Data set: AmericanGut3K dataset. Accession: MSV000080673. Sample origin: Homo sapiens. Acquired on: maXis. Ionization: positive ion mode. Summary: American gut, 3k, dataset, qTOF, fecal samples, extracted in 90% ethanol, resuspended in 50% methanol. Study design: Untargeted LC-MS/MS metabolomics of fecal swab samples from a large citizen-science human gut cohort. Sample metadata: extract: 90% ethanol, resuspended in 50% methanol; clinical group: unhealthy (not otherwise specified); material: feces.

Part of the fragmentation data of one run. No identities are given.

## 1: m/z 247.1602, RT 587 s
80.9469|4
83.0603|6
104.0066|2
124.0854|100
125.0678|3
139.0991|2
148.0861|4
162.0395|2
162.1161|4
163.0018|3
165.1119|6
206.1194|3
206.1390|3

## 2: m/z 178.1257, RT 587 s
83.0594|36
119.0447|100
136.0856|36

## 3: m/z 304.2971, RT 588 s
87.9765|56
104.0051|27
108.0406|31
140.0460|23
147.0138|24
168.0376|38
190.0207|100
200.1048|32
206.1219|29
212.2306|84
213.2382|58
222.9843|33
223.2015|26
302.3035|63

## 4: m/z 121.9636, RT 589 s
107.0644|38
121.9641|100

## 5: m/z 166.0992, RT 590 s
83.0581|2
84.0432|5
107.0638|3
124.0854|64
125.0734|5
132.0869|2
138.1013|2
139.1169|1
147.0491|2
148.0843|10
149.0764|4
150.0658|1
166.0964|100

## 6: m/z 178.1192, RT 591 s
82.9919|4
91.0546|5
119.0474|15
136.0909|2
150.1030|5
162.0639|3
178.1218|100

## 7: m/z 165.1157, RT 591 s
81.0676|5
121.0723|4
122.8812|5
123.0906|11
124.0859|100
124.1158|3
125.0736|3
148.0518|4
148.0888|4
149.0827|4
150.0663|3
156.0769|4

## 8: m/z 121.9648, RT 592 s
95.0607|16
95.0815|11
121.9659|100

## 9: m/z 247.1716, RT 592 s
83.0853|3
95.0335|4
124.0856|100
125.0862|9
136.0723|4
148.0852|10
149.0859|3
162.9960|5
165.1087|5
189.1135|5

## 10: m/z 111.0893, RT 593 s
109.0750|5
111.0898|100

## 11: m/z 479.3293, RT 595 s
98.9830|24
133.0851|7
158.9646|6
204.0702|10
231.0079|7
241.1039|10
262.0768|9
276.9456|8
283.1740|7
311.1334|15
312.0187|11
343.0545|7
408.9387|8
479.3311|100

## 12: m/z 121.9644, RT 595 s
105.9855|4
121.9641|100

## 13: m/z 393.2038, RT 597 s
82.9457|18
86.9897|20
90.9778|26
142.0628|21
142.9345|20
158.9625|100
184.8874|21
226.0050|28
226.9489|25
239.9827|47
332.2742|29
335.2012|23
391.1596|26
391.1974|18

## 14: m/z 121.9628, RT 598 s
107.0593|4
121.9641|100

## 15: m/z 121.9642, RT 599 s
80.0517|17
81.0449|11
121.9656|100

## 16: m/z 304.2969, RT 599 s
87.9731|10
113.0668|10
151.0143|14
172.9919|9
189.1445|11
190.0162|30
191.0259|10
200.8580|11
204.1083|10
212.2308|9
213.2366|17
257.1693|11
302.2924|21
304.2975|100

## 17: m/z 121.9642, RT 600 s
82.0667|19
121.9667|100

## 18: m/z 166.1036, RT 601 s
84.0426|8
108.0028|4
111.0826|2
122.0695|3
124.0474|2
124.0857|100
125.0801|12
148.0840|7
149.0792|4

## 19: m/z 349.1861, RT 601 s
80.9472|5
131.0554|4
139.0335|6
140.1612|5
165.0247|4
171.0902|4
187.0947|4
199.0288|4
201.1235|6
230.1078|5
269.0637|4
347.1699|10
347.2291|6
349.1815|100

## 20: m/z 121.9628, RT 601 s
76.9074|12
83.0585|25
121.9656|100

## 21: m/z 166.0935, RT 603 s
81.0394|2
83.0598|1
85.0378|2
123.0918|2
124.0863|62
125.0704|3
149.1034|1
166.0961|100

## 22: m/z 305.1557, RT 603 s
91.0512|6
104.0050|8
113.0561|9
147.0109|8
151.0109|8
167.0078|4
168.0368|17
175.1043|4
190.0159|17
200.8671|4
212.2383|10
258.0046|4
303.1379|6
305.1562|100

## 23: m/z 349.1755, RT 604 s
111.0803|51
139.0988|51
212.0931|100
215.0672|74
230.0171|91
261.0294|44
268.0507|49
280.1974|77
293.9532|42
308.9608|49
330.2085|44

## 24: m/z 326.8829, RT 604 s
90.9758|100
91.9764|7
158.9622|53
175.1272|11
186.8802|8
189.0140|7
190.0174|21
190.9023|17
190.9928|9
271.1053|8
280.0874|7
283.1542|7
285.1420|10
325.2028|10

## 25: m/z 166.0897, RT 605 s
83.0605|9
84.0530|3
107.0629|3
124.0853|100
125.0680|13
125.0881|6
148.0817|4

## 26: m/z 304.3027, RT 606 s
87.9755|13
90.9756|8
91.0525|11
92.0553|9
148.0066|6
149.0079|7
151.0089|9
155.9719|7
167.0980|11
168.0439|7
190.0157|21
212.2343|29
213.2413|12
304.3004|100

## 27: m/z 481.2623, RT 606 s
85.1018|13
124.9353|10
158.9715|12
223.0902|9
226.9492|27
242.9291|11
245.7960|10
311.1400|9
359.2178|9
411.0433|11
415.2993|9
479.2384|13
479.3237|100
481.2627|26

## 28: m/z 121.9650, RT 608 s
121.9644|100
122.0943|33

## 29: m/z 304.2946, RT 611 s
91.0537|45
95.0815|13
147.0138|10
155.9640|11
162.9937|10
168.0382|33
170.0297|46
190.0166|43
201.1184|13
212.2386|24
236.9946|13
258.0132|15
259.0045|14
304.2957|100

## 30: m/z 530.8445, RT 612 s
90.9756|26
92.0520|11
123.1134|12
150.9306|9
158.9605|13
219.0903|9
226.1685|10
226.9514|100
282.0382|10
317.9553|9
334.0379|12
415.9895|10
465.0724|9
528.2910|13

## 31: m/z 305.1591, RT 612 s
91.0513|12
155.9693|6
165.1586|4
168.0332|5
170.0268|8
190.0137|8
212.2323|5
213.2447|4
237.0681|4
258.0023|5
285.2205|5
303.1422|4
303.1642|7
305.1560|100

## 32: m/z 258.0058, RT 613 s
87.9757|22
90.9748|100
102.0888|6
104.0122|18
132.9880|6
133.0825|7
148.0071|10
148.0829|7
171.9966|8
172.9872|7
190.0213|12
198.0986|12
211.0168|8
215.1352|13

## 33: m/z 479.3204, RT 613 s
90.9702|7
142.9468|6
158.9591|5
168.0139|6
242.2878|8
242.9383|4
267.1528|4
311.1441|12
320.9480|6
331.9670|5
379.8779|5
476.3022|6
476.5013|7
479.3181|100

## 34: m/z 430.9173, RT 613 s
134.1743|10
151.0161|8
158.9622|19
170.0326|8
189.1229|9
204.9284|7
218.9104|10
226.9520|100
227.9543|7
232.9660|8
363.9950|8
367.0961|8
428.3145|12
429.3143|16

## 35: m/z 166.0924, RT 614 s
83.0592|2
84.0411|5
107.0460|3
110.0811|2
124.0856|100
125.0656|6
125.0806|8
125.1175|4
146.9995|4
148.0866|3
149.0812|2
150.0924|2

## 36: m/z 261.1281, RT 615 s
90.9755|16
121.9681|4
126.0220|6
135.0023|4
148.0102|4
152.1151|7
201.0282|7
202.1033|6
202.1373|5
242.2775|5
259.1234|5
261.1270|100

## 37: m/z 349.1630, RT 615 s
90.9737|54
101.0702|37
143.0451|54
170.9643|31
184.0743|61
188.0863|39
271.1893|32
278.1778|41
280.1294|37
283.0178|27
308.9532|100
309.0863|68
347.1689|51
347.3329|32

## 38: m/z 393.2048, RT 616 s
80.9483|6
90.9770|24
158.9619|9
168.0343|7
170.0262|8
223.0243|8
226.9215|6
226.9512|24
229.0669|5
254.9814|11
258.0093|7
322.9645|9
391.1908|6
393.2085|100

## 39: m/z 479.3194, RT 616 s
80.9479|9
124.9367|14
167.0750|8
194.1358|9
272.9715|11
288.9883|8
340.0636|8
411.1491|10
415.0115|8
421.1986|8
423.3655|9
432.9520|8
442.3737|8
479.3214|100

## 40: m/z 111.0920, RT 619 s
109.0701|6
111.0896|100

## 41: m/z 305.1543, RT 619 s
91.0581|7
135.0028|5
147.0104|3
148.0069|3
155.9679|5
168.0362|9
170.0262|4
190.0236|15
191.0198|4
212.2367|15
258.0040|5
264.9827|3
303.0974|3
305.1563|100

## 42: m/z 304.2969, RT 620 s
147.0134|15
148.0101|7
155.9641|13
158.9632|8
168.0370|41
170.0228|9
190.0201|35
206.0552|8
212.2380|30
214.9657|10
215.0053|7
218.1059|7
302.1547|14
304.2990|100

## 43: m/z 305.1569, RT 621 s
147.0070|4
151.0107|6
168.0414|8
170.0276|6
180.9641|6
190.0161|14
212.2389|16
238.0491|4
242.0836|6
247.1014|4
247.1639|4
258.0081|9
303.1357|6
305.1549|100

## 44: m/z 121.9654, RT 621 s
87.8823|10
107.0725|8
121.9642|100

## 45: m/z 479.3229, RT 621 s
90.9747|9
106.9524|6
124.9366|6
148.0461|6
169.0397|6
226.9532|10
273.2147|6
312.1396|6
342.7611|5
345.2386|5
476.4357|8
477.2855|7
477.3205|6
479.3238|100

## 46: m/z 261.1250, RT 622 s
158.9602|68
159.0862|64
199.1229|64
201.0464|100
219.0856|100

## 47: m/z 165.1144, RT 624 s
83.0588|6
123.0880|9
124.0157|3
124.0850|96
125.0566|3
132.0395|4
147.0916|3
148.0859|5
163.1172|3
165.1112|100

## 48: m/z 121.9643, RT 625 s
103.9514|6
121.9637|100

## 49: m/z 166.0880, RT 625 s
84.0430|3
84.0606|4
85.0435|4
108.9996|2
123.0917|3
124.0853|100
124.1100|6
125.0467|4
125.0704|16
126.0907|3
148.0848|7
149.0693|3

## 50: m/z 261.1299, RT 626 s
90.9768|6
126.0251|8
148.0104|6
161.8300|6
204.0612|6
222.9765|3
259.1110|5
261.1287|100

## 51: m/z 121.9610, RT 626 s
118.9403|100

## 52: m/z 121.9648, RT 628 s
121.0775|24
121.9662|100
122.0633|13
122.0949|27

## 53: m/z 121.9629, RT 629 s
103.9555|10
121.9653|100

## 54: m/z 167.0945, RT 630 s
107.0142|5
107.0587|4
108.0856|8
124.0858|100
125.0816|18
126.0906|4
150.0608|5
151.0081|10
167.0978|17

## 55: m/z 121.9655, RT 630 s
83.0610|9
95.0585|8
105.0688|6
121.9662|100
